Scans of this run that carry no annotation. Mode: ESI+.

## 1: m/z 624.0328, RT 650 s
m/z          rel_int
622.0289     100
558.0148     5
541.0065     3
540.0048     13
477.9878     6
475.9922     3
455.9874     3
413.9765     2
393.9701     4
331.9531     2

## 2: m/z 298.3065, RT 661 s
m/z          rel_int
298.3053     100
257.2499     26
239.2351     9
235.8883     11
233.8898     12
225.0348     10
222.8841     9
217.8854     9
216.8890     10
203.8835     10
203.1445     10
200.2003     10
195.8675     9
186.9823     10
185.8750     10
181.0451     10
178.0938     11
173.1556     10
163.1475     11
159.1152     10
158.1538     10
157.9839     11
153.0905     11
149.1243     10
147.0664     10
146.9868     10
146.1638     13
145.1179     14
139.0714     11
135.9619     10
130.1204     12
113.0418     11
111.1142     9
110.1128     9
109.0994     10
95.0854      22

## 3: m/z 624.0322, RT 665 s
m/z          rel_int
624.0298     2
622.0286     100
558.0165     5
540.0041     13
477.9875     6
475.9935     3
455.9859     3
415.9716     2
413.9772     2
393.9696     4
331.9533     2

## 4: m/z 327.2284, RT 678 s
m/z          rel_int
327.2280     100
325.2153     17
288.2521     13
284.2986     10
281.1935     12
279.9050     11
271.8626     10
247.2432     18
243.8785     12
238.8916     13
238.1303     11
235.1155     9
233.0869     10
227.2337     14
227.1049     10
225.1322     11
221.8782     11
217.8873     10
216.8879     10
212.1454     11
211.1564     9
205.8894     17
189.1073     9
180.0370     9
177.1628     10
176.9670     9
176.8586     10
174.1673     12
168.9577     11
167.1411     12
163.1181     18
151.1452     11
145.0832     10
134.0599     12
116.9821     11
115.9626     9

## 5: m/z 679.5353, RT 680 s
m/z          rel_int
560.6539     10
542.3094     10
540.5143     11
539.5174     35
538.5223     100
479.0918     11
440.3174     11
429.2759     10
412.2814     10
393.2981     10
389.7230     11
377.2014     10
373.2317     10
355.2363     11
351.2884     10
341.1865     9
337.2473     9
327.2247     11
321.2380     10
313.1630     9
312.2919     31
309.1413     10
294.8279     13
294.2745     9
288.9326     9
281.2037     11
268.2630     10
266.0667     9
244.1215     9
231.1247     10
204.1789     11
177.1099     10
158.9637     9
138.0548     9
133.0956     11
113.0914     10

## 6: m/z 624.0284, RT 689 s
m/z          rel_int
624.0308     2
622.0261     100
558.0129     4
541.0038     2
540.0024     14
477.9864     5
475.9893     3
455.9832     3
415.9692     2
413.9714     2
393.9671     4
331.9504     2

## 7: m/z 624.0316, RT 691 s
m/z          rel_int
624.0330     3
622.0290     100
558.0157     5
541.0074     3
540.0054     11
477.9888     5
475.9937     3
415.9720     2
413.9750     2
393.9702     3
331.9542     2

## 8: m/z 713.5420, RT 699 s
m/z          rel_int
713.5411     100
711.5244     1
711.4437     2
711.3355     1
692.5611     1
508.2447     1
468.3478     1
466.7532     1
455.3447     1
447.2329     1
432.3576     1
432.2880     2
431.2819     4
429.3000     1
428.2942     1
415.2812     2
414.2759     10
413.3226     2
413.2718     38
383.2965     3
373.2639     1
356.2735     1
354.8032     1
324.2593     5
323.2595     16
317.2046     1
312.9037     1
306.2862     1
286.8356     1
284.2660     1
275.0254     1
229.1529     1
224.0631     1
177.1142     1
164.1503     1
126.0584     1

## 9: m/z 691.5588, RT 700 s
m/z          rel_int
689.4909     5
671.4341     3
374.2818     4
373.2809     6
357.2707     8
356.2710     23
355.2665     100
341.2442     3
338.2598     3
338.0374     3
337.2569     7
319.2443     7
295.2066     3
287.2008     4
285.8164     3
283.2669     4
273.1870     5
265.2514     4
259.1721     6
254.1994     3
247.2477     3
245.1550     12
241.1971     5
237.1655     4
227.1862     4
227.1456     3
226.8867     3
213.1696     5
185.1367     5
173.1352     3
164.1529     3
159.1152     3
147.1199     4
135.0835     4
133.1016     6
107.0870     4

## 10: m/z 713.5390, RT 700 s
m/z          rel_int
713.5374     100
711.5184     1
646.1567     1
636.2662     1
531.9080     1
497.9875     1
432.2828     2
431.2767     8
429.1792     1
415.2779     3
415.1119     1
414.3293     1
414.2726     12
413.2702     36
399.3285     1
396.2651     1
394.1222     1
370.0470     1
357.2685     1
353.0625     1
347.3118     1
341.1802     1
329.2396     1
324.2632     2
323.2576     12
311.3183     1
288.1654     1
253.1502     1
224.2405     1
177.1275     1
172.9945     1
170.8092     1
153.0925     1
144.0808     1
133.0826     1
94.9877      1

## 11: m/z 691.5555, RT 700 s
m/z          rel_int
689.4812     8
688.6253     6
652.2292     4
373.2779     13
359.2533     7
357.2728     6
356.2681     31
355.2664     100
354.3522     3
353.1446     4
341.2422     3
337.2528     7
330.2372     5
329.2818     3
329.2433     5
323.2177     4
321.2445     4
319.2419     9
273.1859     4
262.7110     3
259.1736     4
255.2132     5
248.1798     4
247.1735     4
246.1578     3
245.1564     8
241.2014     5
233.1596     4
227.1771     7
227.1441     8
209.1342     4
177.1248     3
161.1347     4
159.1153     5
147.1191     4
121.1031     3

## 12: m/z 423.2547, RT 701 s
m/z          rel_int
395.2351     21
379.2193     19
359.2090     34
341.1990     50
297.1357     23
237.1138     24
229.0757     21
227.0611     21
217.0441     22
213.0424     50
209.0850     45
203.0200     41
201.0315     20
199.0280     36
199.0022     31
191.0222     47
189.0059     100
187.0300     32
186.9997     21
186.9822     36
185.0135     47
184.9864     56
176.9854     53
174.9943     66
173.0111     78
170.9956     58
167.0378     27
163.0029     29
160.9921     28
158.9954     90
156.0150     23
145.0164     19
142.9999     29
128.9915     19
116.9844     24
98.9626      25

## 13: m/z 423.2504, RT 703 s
m/z          rel_int
377.2209     19
375.2541     18
360.2128     20
359.2089     28
341.1989     33
337.1952     29
239.0544     19
213.0424     19
209.0857     19
203.0191     21
199.0294     34
198.9989     18
195.0661     18
189.0084     44
187.0247     32
185.0089     33
184.9848     42
181.0489     24
176.9861     32
174.9897     100
173.0110     40
170.9953     70
169.0487     30
162.9892     16
160.9905     17
159.0313     17
158.9943     36
157.0133     18
156.9789     19
155.0371     16
152.9942     16
151.0090     27
142.9986     27
131.0007     21
118.9774     30
116.9773     15

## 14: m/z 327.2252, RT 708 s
m/z          rel_int
327.2256     100
285.2747     8
283.2814     7
281.8880     8
281.1810     7
270.0866     7
266.1711     8
252.0776     10
246.8848     8
237.8951     7
235.8907     16
232.8573     7
229.0782     9
219.1252     10
215.8947     9
212.8737     8
206.1329     7
191.1716     9
187.1698     15
167.1472     7
164.1438     7
151.1487     11
148.0853     7
137.0813     9
135.1141     12
131.0994     9
127.1535     7
124.0880     9
116.0562     8
115.9492     7
109.1001     11
107.0876     9
97.0662      9
91.0617      8
62.0501      8
49.9407      10

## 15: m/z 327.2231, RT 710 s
m/z          rel_int
327.2226     100
325.2042     12
313.7098     8
311.2273     7
286.2804     8
285.2714     25
283.1285     8
267.2563     14
257.1885     7
245.8843     9
238.8813     9
235.8953     9
217.9011     9
215.1937     8
214.1557     9
203.8856     8
189.1231     9
183.2109     7
177.1755     10
173.1506     8
161.0755     7
159.1428     8
149.0532     8
148.9512     8
146.1096     11
145.1260     10
126.9687     8
121.0993     9
117.9624     8
116.9693     7
111.0797     9
109.1071     7
101.0615     12
95.0820      8
93.0712      9
82.0937      8

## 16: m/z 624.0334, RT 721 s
m/z          rel_int
624.0324     3
622.0302     100
558.0167     6
540.0052     13
477.9891     6
475.9937     4
455.9877     3
415.9711     3
393.9698     4
331.9544     2

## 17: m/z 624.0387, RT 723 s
m/z          rel_int
624.0374     3
622.0346     100
558.0198     5
540.0099     13
477.9922     5
475.9954     4
455.9894     3
415.9759     3
393.9723     4

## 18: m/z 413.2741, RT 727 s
m/z          rel_int
413.2723     100
411.3719     14
393.3771     10
388.2843     9
373.1587     10
310.3195     9
308.2710     10
302.1448     9
301.1454     92
285.1901     9
276.3473     10
274.2168     9
271.1477     11
264.1722     9
230.9119     10
230.1001     11
216.0034     9
213.1412     10
195.0035     10
190.1049     12
189.0949     8
189.0209     24
187.8669     11
184.8845     9
177.1638     14
172.1271     14
172.0187     11
171.9900     11
171.0088     17
170.8449     10
140.0712     8
132.0450     8
121.1029     9
114.0937     9
109.9889     10
109.0694     13

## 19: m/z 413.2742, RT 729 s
m/z          rel_int
413.2743     100
410.4795     17
401.4613     10
374.2108     9
338.2883     9
318.1315     8
313.0395     8
305.8087     10
302.1488     28
301.1461     61
294.9708     10
287.8046     9
285.0930     9
281.2364     8
276.2881     9
275.1625     9
252.0381     9
241.1203     8
227.1848     9
224.0528     8
199.0213     8
189.0219     27
186.1518     11
172.9937     9
171.0100     17
169.1371     11
157.1030     9
150.0679     10
145.1079     9
122.0696     10
114.9767     9
109.9556     8
109.0985     9
108.0939     9
98.0725      9
97.0692      10

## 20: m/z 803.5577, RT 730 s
m/z          rel_int
800.4894     6
799.4924     4
737.5284     4
663.0643     5
603.0744     4
531.2269     4
477.3546     6
434.1960     4
429.3345     4
415.2775     12
414.3275     4
414.2762     24
413.2741     100
387.1848     4
369.9597     5
366.8121     5
361.2372     4
346.7999     4
335.2607     4
315.1956     4
315.0368     4
314.8322     4
303.1588     4
303.0992     4
302.1548     5
301.1456     10
250.2583     6
250.1797     5
246.1060     4
200.1839     5
193.0378     5
184.8928     4
175.1352     4
165.0952     5
163.1039     4
102.0692     6

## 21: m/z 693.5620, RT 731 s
m/z          rel_int
691.4738     6
678.6340     8
554.5591     8
553.5465     48
552.5421     100
535.5219     6
534.5315     8
518.5151     6
464.9442     6
464.7943     7
441.2058     6
436.2886     6
414.2727     10
413.3717     6
413.2712     38
403.2860     6
393.2976     9
375.2417     6
374.3182     6
365.1908     8
351.2786     6
326.3133     9
325.2391     6
308.2994     6
307.2589     6
305.1614     6
303.1561     6
301.1433     18
298.2733     6
284.2972     6
282.8477     8
277.9879     6
264.8467     10
204.0860     6
164.9311     6
164.0108     5

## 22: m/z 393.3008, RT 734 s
m/z          rel_int
393.2994     11
391.2833     10
349.2381     3
349.1879     6
327.2228     4
326.1701     4
303.2362     3
301.2176     3
294.0130     4
287.1987     4
279.1742     4
245.1255     4
226.1682     7
207.0803     5
195.9969     4
189.0116     4
185.0178     6
184.9884     6
183.0309     4
179.0104     4
174.9890     4
169.0581     4
167.0346     9
163.1532     4
159.0047     7
151.0275     4
150.0269     10
149.0247     100
145.0215     4
134.0801     4
132.0211     4
131.0008     6
126.9703     4
121.0341     5
116.9771     4
98.9634      4

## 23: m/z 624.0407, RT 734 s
m/z          rel_int
624.0421     3
622.0368     100
558.0236     5
540.0118     15
477.9954     5
475.9984     4
455.9920     3
415.9785     2
393.9737     3
331.9574     2

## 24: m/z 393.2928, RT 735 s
m/z          rel_int
352.2013     5
350.2344     5
313.1646     5
309.2224     5
303.2327     6
283.0542     6
270.0705     5
254.1270     5
239.0525     5
229.0663     6
211.0210     5
206.1188     5
201.0648     6
201.0375     6
190.9965     5
189.0030     9
184.9827     5
183.0108     5
182.1245     5
180.0355     5
174.9903     8
171.0192     6
170.9919     5
169.1010     5
167.0335     11
164.0887     6
158.9928     6
156.9818     7
153.9928     5
150.0256     13
149.0214     100
142.9958     5
140.0004     6
133.1146     5
127.9978     5
105.1067     5

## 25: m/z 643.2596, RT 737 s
m/z          rel_int
643.2573     100
641.7551     3
641.5801     2
640.4099     5
635.5977     3
490.9312     3
483.2717     4
473.2694     3
473.1440     3
396.3003     3
381.2822     3
380.3087     3
375.1541     4
369.3643     3
354.1596     3
341.2947     3
339.1170     3
327.2532     4
311.1004     3
310.9602     3
309.1044     3
289.0909     2
269.2503     2
265.1531     4
255.0461     3
253.0470     3
251.0810     2
235.0356     3
231.9452     3
201.1103     3
190.8947     2
142.9248     2
133.0932     2
115.9554     4
95.0733      3
87.9349      3

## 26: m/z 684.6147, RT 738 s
m/z          rel_int
667.6102     5
666.6039     9
661.2690     3
649.5936     3
648.5976     3
646.2666     4
645.2657     12
644.2630     45
643.2600     100
509.1689     2
300.2752     3
282.2647     9
265.2537     2
264.2542     4
223.0393     3

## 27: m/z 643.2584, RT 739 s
m/z          rel_int
643.2577     100
641.4064     2
640.5581     2
590.9584     2
547.4515     2
517.4716     2
502.3727     2
475.2820     2
473.2346     2
463.9450     2
419.3466     2
375.3447     2
375.1489     4
373.1365     2
362.7357     2
349.2501     2
347.2656     2
327.2133     2
325.1959     2
315.2051     2
313.2636     2
309.1077     2
292.2219     2
264.2572     3
243.1663     2
241.0539     2
236.9376     2
235.0359     2
217.0208     2
216.1374     2
213.9180     6
156.9810     2
154.9641     2
142.0658     2
117.0796     2
115.9617     2

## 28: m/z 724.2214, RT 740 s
m/z          rel_int
690.5204     8
686.4158     7
686.1974     28
685.1992     26
684.3056     16
684.2012     36
683.3831     7
683.1968     100
676.6345     10
676.3760     7
668.1711     11
667.1846     14
629.1322     8
622.1838     8
545.3420     7
477.1429     8
449.1023     8
447.3433     8
444.2921     7
433.0950     9
386.7430     7
370.2892     7
366.1698     8
350.1533     9
345.1833     7
337.1298     13
333.2166     10
312.8416     7
305.2382     7
294.1755     7
294.1074     7
232.1207     7
220.0886     8
184.8824     8
144.1797     12
115.9639     7

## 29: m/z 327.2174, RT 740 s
m/z          rel_int
327.2187     100
325.2872     7
325.2000     5
287.3575     6
286.2860     6
285.2664     8
270.8780     6
266.1454     6
263.8771     9
261.8886     6
257.1527     7
245.8650     7
243.8774     6
238.8758     6
233.8825     6
220.8615     9
217.8714     5
213.1240     6
207.1159     6
187.1083     6
186.2094     6
185.1207     6
174.9811     6
171.1320     6
171.1139     7
169.1176     6
148.0802     5
145.0115     6
131.9466     6
124.0853     6
122.0981     6
115.9615     5
98.9584      8
98.0652      6
97.0992      5
95.0845      6

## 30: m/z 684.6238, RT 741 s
m/z          rel_int
684.6281     6
669.6215     6
667.6128     21
666.7083     6
666.6096     39
661.2746     9
648.6016     8
645.2829     9
644.2742     37
643.2695     100
630.5978     6
426.4290     6
389.1139     6
384.3641     6
355.2447     6
348.1385     6
340.1773     6
318.2915     11
306.7835     7
301.2775     11
300.2793     15
287.1183     6
283.2721     9
282.2704     49
270.2739     14
266.2455     8
265.2493     16
264.2595     23
252.2606     15
251.1353     6
229.1450     6
225.0593     6
215.1339     6
142.9317     6
135.1163     6
67.9542      6

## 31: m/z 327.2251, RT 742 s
m/z          rel_int
327.2242     100
325.2043     10
285.1764     11
284.2831     7
262.8828     7
261.9264     6
261.8900     10
258.8728     6
242.8686     8
242.0484     8
234.8326     7
230.8683     11
230.1415     6
229.8877     6
228.8882     6
225.1685     6
215.8848     6
194.8668     8
194.0131     7
193.1944     8
192.8686     6
189.1079     6
182.0597     8
173.1334     8
164.1028     8
159.1424     6
157.9835     6
153.0631     6
149.0954     6
149.0274     6
146.1442     6
135.1077     7
118.9649     7
105.0718     6
102.0899     6
97.1012      6

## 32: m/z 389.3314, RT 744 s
m/z          rel_int
389.3286     16
356.9573     8
344.1591     8
342.2001     9
329.1557     8
317.1678     8
313.1627     7
311.0872     8
301.9247     10
291.2379     11
265.0819     10
257.0402     7
256.0945     9
254.9316     8
252.0423     8
247.1028     9
243.0482     10
237.1194     11
231.0645     7
213.0037     7
209.0105     10
200.0113     8
188.9438     8
187.1476     7
181.1515     9
174.9873     6
168.0603     7
167.0338     10
165.0538     7
161.9834     9
152.0686     10
150.0342     10
149.0215     100
145.0624     8
121.0268     8
119.9511     7

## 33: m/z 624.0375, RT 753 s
m/z          rel_int
624.0397     2
622.0347     100
558.0204     5
540.0103     15
477.9933     5
475.9980     3
455.9902     4
415.9753     3
413.9809     2
393.9735     3
264.2703     2

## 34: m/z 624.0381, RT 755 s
m/z          rel_int
624.0394     2
622.0346     100
558.0223     4
540.0102     13
477.9933     5
475.9973     3
455.9905     3
415.9732     2
393.9754     3
264.2698     2

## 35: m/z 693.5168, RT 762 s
m/z          rel_int
693.5179     100
691.4711     19
690.5469     8
690.4477     7
526.6909     8
503.3210     7
462.8515     7
432.2464     9
419.2126     10
415.3026     8
414.2769     22
413.3563     8
413.2741     85
412.3466     8
411.3542     7
387.2075     8
383.1620     8
376.2905     7
361.2176     8
355.3444     9
355.2591     8
349.3558     9
345.2809     8
335.1326     8
328.2291     8
326.2586     7
310.1407     7
300.8127     8
260.8772     8
245.2300     8
219.0669     9
210.9989     7
171.1332     8
164.9212     8
148.0170     8
101.0554     9

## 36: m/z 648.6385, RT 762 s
m/z          rel_int
645.6121     5
645.4436     3
632.6368     4
631.6274     3
630.6287     7
616.6187     3
612.6214     4
600.6169     4
544.3031     3
456.9348     3
427.3015     3
370.9116     3
356.2855     3
313.1269     3
283.2900     6
282.2829     22
266.2845     3
265.2786     26
265.2475     5
264.2729     100
263.9555     3
261.1116     3
256.9559     3
253.2719     4
252.2713     6
247.2435     3
236.9564     3
235.1202     4
167.0185     3
164.9289     3
158.9859     3
142.9844     3
142.9464     4
135.1188     4
110.8619     3
97.0318      3

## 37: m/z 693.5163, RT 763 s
m/z          rel_int
693.5150     100
691.9744     14
691.5834     15
691.4785     8
676.6713     8
645.1033     8
614.7675     12
553.5336     8
472.1828     8
440.1430     8
431.2793     16
425.2868     10
415.2822     14
414.2790     28
413.2742     95
411.2619     14
410.1943     10
395.2718     9
365.9861     9
357.2779     9
356.2754     8
355.2754     8
343.1459     8
339.2759     10
327.2291     8
319.2271     9
304.2393     9
277.1508     9
245.1556     9
212.1528     9
168.0427     9
164.9265     10
158.9695     8
134.1364     11
117.8504     9
91.9505      8

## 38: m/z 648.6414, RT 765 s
m/z          rel_int
646.5488     3
632.6471     3
631.6360     9
630.6230     12
630.3912     3
600.6104     3
591.4208     3
582.3196     3
495.8801     5
471.4105     3
446.7151     3
369.2834     3
345.2415     3
343.2331     4
321.2475     6
321.1274     3
284.2848     3
283.2907     4
282.3242     3
282.2836     25
266.2863     5
265.2761     18
265.1987     3
264.2739     100
253.2760     5
252.2763     14
249.1652     3
248.0244     3
239.7426     3
236.9592     3
195.9236     3
195.1703     3
137.0181     3
117.8937     3
111.1197     3
108.1167     3

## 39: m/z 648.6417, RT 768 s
m/z          rel_int
645.6997     3
631.6358     7
630.6321     10
612.6169     6
601.6351     3
569.8529     3
535.0225     3
483.2180     3
446.3327     3
411.2541     4
373.2434     3
359.2413     4
358.2549     3
343.2361     3
333.2291     3
321.2434     5
305.2528     3
283.2867     3
282.2854     20
266.2777     3
265.3144     3
265.2779     19
264.3129     8
264.2739     100
253.2734     3
252.2742     15
230.9423     3
226.8733     3
212.2096     3
211.2093     3
210.1167     3
200.1136     4
198.2061     3
186.9635     3
123.1239     3
115.9667     3

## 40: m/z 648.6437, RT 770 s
m/z          rel_int
645.4877     4
631.6549     5
630.6287     7
623.4481     4
612.6046     4
501.4507     3
491.3488     4
424.7790     4
398.2734     4
370.8817     4
343.2228     4
337.1085     3
330.2170     3
320.8922     4
308.2399     5
297.1768     3
283.2865     11
282.2847     13
281.0564     3
280.2672     3
267.2116     3
266.2832     3
265.2770     18
264.2738     100
262.2537     3
253.2730     7
252.2727     24
251.2655     3
249.1275     3
248.8578     4
232.1340     4
205.0363     4
184.8874     4
162.9136     4
136.1260     3
125.1348     4

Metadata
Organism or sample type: Homo sapiens
Mass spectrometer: maXis
Preparation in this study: C18 reversed-phase LC-MS/MS, positive polarity, maXis instrument.
Material: stool
Method: C18 LC-MS/MS, positive mode, maXis
Clinical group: inflammatory bowel disease
Project: IBD Biobank Stool Samples - C18-LC-MS/MS Positive Polarity
